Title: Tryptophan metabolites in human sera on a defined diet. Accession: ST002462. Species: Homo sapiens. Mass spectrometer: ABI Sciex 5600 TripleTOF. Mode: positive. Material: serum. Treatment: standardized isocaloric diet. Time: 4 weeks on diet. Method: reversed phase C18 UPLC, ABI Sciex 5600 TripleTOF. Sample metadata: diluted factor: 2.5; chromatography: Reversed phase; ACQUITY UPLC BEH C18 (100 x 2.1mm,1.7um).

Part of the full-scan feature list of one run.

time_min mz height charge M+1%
1.88 139.089 4.2e1 - -
1.92 195.139 8.4e1 - -
1.92 156.118 8.1e1 - -
1.92 137.935 5.4e1 - -
1.96 151.090 5.8e1 - -
2.00 56.015 3.3e1 - -
2.03 141.082 1.6e2 - -
2.03 370.402 8.0e1 - -
2.07 367.193 4.0e2 - -
2.07 135.939 1.9e2 - -
2.07 176.946 8.8e1 - -
2.07 218.130 6.1e1 - -
2.07 166.915 5.4e1 - -
2.07 71.054 2.8e1 - -
2.11 145.046 6.5e2 - -
2.11 146.073 4.3e2 - -
2.11 136.087 3.7e2 - -
2.11 94.073 2.7e2 - -
2.11 146.042 2.5e2 - -
2.11 174.071 2.0e2 - -
2.11 202.129 1.5e2 - -
2.11 163.103 1.4e2 - -
2.11 169.212 1.1e2 - -
2.11 168.121 1.1e2 - -
2.11 147.041 1.1e2 - -
2.11 100.047 1.1e2 - -
2.11 55.009 9.4e1 - -
2.11 140.083 8.1e1 - -
2.11 98.068 7.3e1 - -
2.11 116.984 4.2e1 - -
2.11 83.946 3.6e1 - -
2.11 133.042 3.4e1 - -
2.11 57.036 3.1e1 - -
2.15 180.120 1.0e2 - -
2.15 115.097 7.2e1 - -
2.15 152.085 7.1e1 - -
2.15 177.071 6.7e1 - -
2.15 171.097 6.6e1 - -
2.15 134.083 5.2e1 - -
2.19 173.096 4.3e2 - -
